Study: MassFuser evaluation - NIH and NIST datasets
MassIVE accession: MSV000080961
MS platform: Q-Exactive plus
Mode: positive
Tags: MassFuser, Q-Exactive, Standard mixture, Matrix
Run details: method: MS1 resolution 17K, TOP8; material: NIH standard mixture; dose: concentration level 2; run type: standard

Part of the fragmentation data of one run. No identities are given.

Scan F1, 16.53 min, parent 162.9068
69.944/119
84.960/999
102.970/166
105.033/320
113.964/258
121.016/305
139.027/237
139.982/650
140.031/189

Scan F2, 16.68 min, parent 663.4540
57.070/270
90.977/51
327.077/337
383.141/562
399.448/48
439.202/757
495.265/999
496.266/221
499.543/46
551.324/497
606.451/56
607.394/179

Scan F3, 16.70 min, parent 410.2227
55.935/450
71.930/122
72.937/316
73.945/66
80.948/94
89.060/57
90.948/484
91.016/60
113.964/999
113.976/134
115.956/83
129.971/255
131.974/392
131.986/222
133.966/269
147.982/76
151.977/146
214.028/73
306.081/85
364.191/429
369.197/115

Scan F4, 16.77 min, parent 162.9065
84.960/999
105.034/656
113.964/254
117.980/146
121.017/249
122.071/192
139.027/204
139.982/417

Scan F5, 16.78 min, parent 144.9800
62.929/161
85.040/72
103.956/100
121.966/999
144.982/40

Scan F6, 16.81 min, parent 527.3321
69.070/117
89.060/44
233.081/123
275.128/885
317.138/999
335.149/733
336.152/48
344.295/239
459.275/41

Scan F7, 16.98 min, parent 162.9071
61.087/156
84.960/999
105.034/847
113.964/312
115.879/183
116.966/234
121.016/337
122.071/199
130.094/155
139.027/288
139.983/312

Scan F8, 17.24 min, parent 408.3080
57.070/43
81.019/999
89.060/41
90.977/50
94.026/439
122.058/47
136.074/44
150.089/151
151.924/41
164.106/78
178.121/138
184.073/397
192.137/72
206.153/149
221.176/209
248.162/46
250.178/603
264.269/229
266.172/88
374.245/43

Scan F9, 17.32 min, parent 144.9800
62.929/155
85.040/67
103.956/102
121.966/999

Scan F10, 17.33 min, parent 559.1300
55.055/15
59.049/19
91.057/36
177.973/18
214.989/20
225.061/20
227.041/19
227.992/18
293.076/19
344.787/19
484.037/20
559.131/999

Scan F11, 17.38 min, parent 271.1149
53.068/29
57.070/72
71.086/41
87.076/32
103.870/33
109.101/37
125.109/32
135.003/38
271.115/999

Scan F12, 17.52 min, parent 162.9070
55.949/201
56.924/175
76.982/226
84.960/999
90.977/291
105.034/572
113.964/321
116.927/230
121.016/419
122.071/350
139.027/495
139.982/383

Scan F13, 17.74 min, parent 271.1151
68.019/28
96.922/37
109.106/37
180.894/39
203.934/32
230.141/124
271.115/999

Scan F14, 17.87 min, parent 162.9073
90.977/425
105.034/940
113.964/263
121.016/999
139.027/744

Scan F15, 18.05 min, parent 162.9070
84.960/458
90.976/216
105.034/828
121.016/999
139.027/391

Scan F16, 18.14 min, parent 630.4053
359.256/146
377.267/999
378.269/117
630.404/146

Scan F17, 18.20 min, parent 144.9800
62.929/167
85.040/56
103.956/103
121.966/999

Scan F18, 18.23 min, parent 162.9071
73.988/205
84.960/412
90.977/405
92.883/222
105.033/999
113.964/281
121.016/334
122.072/221
139.026/475

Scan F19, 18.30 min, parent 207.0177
80.948/72
84.960/380
115.964/999
124.087/80
133.975/326
143.997/123
148.087/79
165.113/242
165.991/111
166.098/84
184.001/132

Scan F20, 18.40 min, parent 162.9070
90.977/309
105.034/946
121.016/999
122.071/313
139.027/602

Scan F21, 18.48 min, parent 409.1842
57.070/384
59.991/147
89.042/71
116.053/702
172.115/999
184.073/105
204.088/231

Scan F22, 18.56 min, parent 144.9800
62.929/161
85.040/51
103.956/100
121.966/999

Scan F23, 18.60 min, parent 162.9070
84.960/205
90.977/432
105.034/438
121.016/999
139.027/728
140.082/286

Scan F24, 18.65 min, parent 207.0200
80.948/109
83.060/62
84.960/249
115.964/999
124.087/80
133.975/299
143.997/69
148.087/97
165.113/318
165.991/65
166.098/109
184.001/126

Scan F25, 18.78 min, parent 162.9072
51.035/210
54.902/172
90.977/999
105.033/891
121.016/547
122.071/327
139.027/922
151.109/231

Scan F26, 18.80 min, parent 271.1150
57.070/23
135.003/69
230.142/58
240.045/34
271.115/999

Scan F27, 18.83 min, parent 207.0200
80.948/132
84.960/190
115.964/999
124.087/75
133.975/277
148.087/93
165.114/251
165.991/74
166.098/90
184.002/107

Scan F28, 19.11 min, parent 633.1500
59.050/32
73.047/70
75.894/29
86.946/36
91.058/219
93.054/40
223.066/50
225.061/63
247.812/36
301.059/38
357.070/137
358.064/58
359.067/49
399.015/36
633.151/999

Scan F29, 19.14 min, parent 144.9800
62.930/158
85.040/40
103.956/101
121.966/999
144.982/44

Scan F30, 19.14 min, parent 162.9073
63.939/134
90.977/999
105.034/662
113.964/184
121.016/698
122.071/631
139.027/370

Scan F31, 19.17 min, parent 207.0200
80.948/132
84.960/154
115.964/999
124.087/80
133.975/301
143.997/70
148.088/78
165.114/262
165.992/85
166.098/74
184.002/162
190.098/75

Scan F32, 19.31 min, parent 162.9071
90.977/999
93.868/176
94.908/193
105.034/871
113.964/276
121.016/777
122.071/262
126.871/144
139.027/985

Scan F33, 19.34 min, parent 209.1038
84.960/45
117.959/523
135.970/108
149.060/101
150.066/999
168.077/340
185.997/42

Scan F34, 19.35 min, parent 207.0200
80.948/167
84.960/101
115.964/999
124.087/91
133.975/292
143.997/45
148.087/129
149.060/54
165.114/362
165.992/93
166.098/78
184.001/123
190.098/96

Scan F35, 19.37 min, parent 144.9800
62.929/170
103.956/101
121.966/999
144.982/42

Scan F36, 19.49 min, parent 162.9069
90.977/999
105.034/299
119.049/126
121.016/539
122.071/232
123.079/201
136.087/142
139.027/462

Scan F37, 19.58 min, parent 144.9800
62.929/151
103.956/101
121.966/999

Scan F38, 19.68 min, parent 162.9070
60.088/83
90.977/999
105.034/236
110.004/113
121.016/559
121.076/98
122.071/458
122.084/160
136.088/141
139.027/613

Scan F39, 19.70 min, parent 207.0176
80.948/147
83.061/47
84.960/58
115.964/999
116.972/64
124.087/65
133.975/319
148.087/84
156.991/48
165.114/268
165.991/79
166.098/92
184.002/134
190.098/78

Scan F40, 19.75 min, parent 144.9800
62.929/165
103.956/114
121.966/999
144.982/43

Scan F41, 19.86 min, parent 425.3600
51.063/35
64.978/60
80.948/91
90.977/122
147.850/49
162.998/274
167.189/53
303.141/48
357.056/49
425.362/999

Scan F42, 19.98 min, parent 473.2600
59.061/999
64.978/73
67.908/41
79.961/50
90.977/61
184.889/197
200.953/172
291.246/58

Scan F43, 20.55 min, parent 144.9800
62.930/165
103.956/101
121.966/999
144.982/43

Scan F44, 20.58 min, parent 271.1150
64.978/31
118.042/18
124.087/44
135.003/198
148.086/21
162.998/29
225.109/70
225.134/16
230.140/44
271.115/999

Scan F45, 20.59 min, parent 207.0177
80.948/163
115.964/999
124.087/99
133.975/321
148.087/130
149.071/57
165.114/389
165.991/81
166.098/114
184.001/106
190.098/122

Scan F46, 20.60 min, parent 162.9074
62.983/79
90.977/999
105.034/108
110.150/84
116.972/119
121.016/528
122.071/229
123.079/133
139.026/580
140.082/100

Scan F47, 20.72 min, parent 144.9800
62.929/168
103.956/107
121.966/999
144.982/41

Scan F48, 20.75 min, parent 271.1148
64.978/25
124.087/21
135.003/189
148.087/26
162.998/30
169.918/19
230.141/38
271.115/999

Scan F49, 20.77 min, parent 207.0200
80.948/227
83.061/92
115.964/999
124.087/107
133.975/324
148.087/107
165.114/502
165.991/105
166.098/165
184.002/156
190.098/95

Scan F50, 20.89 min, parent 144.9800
62.929/159
103.956/113
121.966/999

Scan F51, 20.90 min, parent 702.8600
90.977/578
155.897/43
158.964/634
218.803/43
226.951/999
276.995/50
362.927/84
478.063/42
533.129/42
654.689/42
